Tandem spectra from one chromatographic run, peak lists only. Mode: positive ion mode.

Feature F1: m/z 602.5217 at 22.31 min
major (above 40% of base peak): m/z 263.156; 265.195; 319.200
moderate (10-40%): m/z 148.985; 161.040; 163.022; 175.054; 177.001; 189.091; 245.131; 247.207; 249.135; 264.182; 266.201; 320.210; 321.196; 337.214; 339.203; 527.475; 528.439; 545.349; 546.374

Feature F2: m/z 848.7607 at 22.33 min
major (above 40% of base peak): m/z 550.465; 574.427; 575.453; 576.439; 830.583
moderate (10-40%): m/z 547.484; 548.441; 549.469; 551.459; 573.389; 577.430; 602.487; 831.591
minor (below 10%): m/z 313.271; 578.493; 601.495; 603.492; 604.467; 812.558; 813.672

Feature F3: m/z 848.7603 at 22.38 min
major (above 40% of base peak): m/z 550.466; 573.456; 574.446; 575.498; 576.466; 830.569
moderate (10-40%): m/z 547.438; 548.418; 549.443; 551.445; 577.451; 602.458; 812.531; 831.616
minor (below 10%): m/z 313.197; 552.438; 578.501; 579.514; 601.499; 603.464; 604.503; 813.582

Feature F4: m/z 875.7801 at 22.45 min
major (above 40% of base peak): m/z 858.564
moderate (10-40%): m/z 575.532; 576.448; 577.472; 578.465; 601.485; 602.447
minor (below 10%): m/z 574.475; 600.554; 603.452; 604.510; 840.639; 857.616; 859.134

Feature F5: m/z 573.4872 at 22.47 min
major (above 40% of base peak): m/z 237.131; 263.130; 311.214; 313.195; 317.183; 319.164; 337.233
moderate (10-40%): m/z 134.953; 149.013; 160.991; 163.009; 175.030; 177.039; 187.041; 219.062; 243.154; 245.107; 301.323; 339.342; 481.344; 499.414; 517.346

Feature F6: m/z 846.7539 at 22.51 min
major (above 40% of base peak): m/z 549.428; 573.429; 575.452; 829.588
moderate (10-40%): m/z 547.435; 601.461
minor (below 10%): m/z 313.244; 577.448; 603.372; 811.596; 829.050

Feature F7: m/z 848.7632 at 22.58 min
major (above 40% of base peak): m/z 550.442; 573.455; 574.481; 575.488; 576.451; 830.522
moderate (10-40%): m/z 547.502; 548.480; 549.441; 551.493; 577.426; 602.480; 812.552; 831.644
minor (below 10%): m/z 313.261; 552.421; 578.495; 601.512; 603.521; 813.607

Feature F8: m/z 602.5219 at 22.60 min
major (above 40% of base peak): m/z 263.128; 265.210; 319.190
moderate (10-40%): m/z 149.000; 161.072; 162.988; 175.065; 177.166; 189.033; 245.147; 247.139; 264.153; 266.154; 301.191; 320.239; 321.173; 337.171; 339.258; 527.440; 528.468; 545.393; 546.424

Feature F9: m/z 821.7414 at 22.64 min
major (above 40% of base peak): m/z 523.442; 524.410; 547.362; 548.406; 575.477; 576.430
moderate (10-40%): m/z 522.456; 549.499; 550.468; 578.417; 804.581
minor (below 10%): m/z 263.223; 264.301; 285.123; 313.128; 521.399; 552.519; 577.412; 603.471; 604.496; 786.631

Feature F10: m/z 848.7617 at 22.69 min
major (above 40% of base peak): m/z 550.458; 573.433; 574.442; 575.508; 576.444; 830.544
moderate (10-40%): m/z 547.487; 548.458; 549.521; 577.425; 601.512; 602.455; 812.575; 831.570
minor (below 10%): m/z 313.296; 551.474; 552.596; 578.456; 603.475

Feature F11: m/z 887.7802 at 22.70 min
major (above 40% of base peak): m/z 227.282; 339.388; 417.817; 487.869; 531.636; 533.810; 557.272; 575.627; 590.087; 600.427; 602.503
moderate (10-40%): m/z 263.216; 312.955; 335.382; 444.398; 539.678; 599.729; 601.680; 776.248; 859.216
minor (below 10%): m/z 590.636; 612.636

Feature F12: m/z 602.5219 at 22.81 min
major (above 40% of base peak): m/z 263.167; 265.190; 319.179
moderate (10-40%): m/z 148.995; 161.052; 163.029; 175.049; 177.041; 189.024; 245.148; 247.137; 264.209; 266.217; 320.211; 321.254; 337.248; 339.229; 340.266; 509.407; 527.456; 528.464; 545.476

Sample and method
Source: Mus musculus
Acquired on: LTQ-FT Thermo Scientific
Study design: Lipid droplets were isolated from hepatocytes of mice that were fed normal chow, fasted, or fed a high-fat diet. Lipidomic profiles of triacylglycerols and phospholipids were compared to see how nutritional stress changes the lipid droplet lipidome.
Genotype: wild type
Treatment: fasted, normal chow diet
Material: hepatocyte lipid droplets
Method: TG positive mode LC-MS, LTQ ion trap
Project: MetaboLights MTBLS26 - GNPS Lipidomic analysis of lipid droplets from murine hepatocytes reveals distinct signatures for nutritional stress.
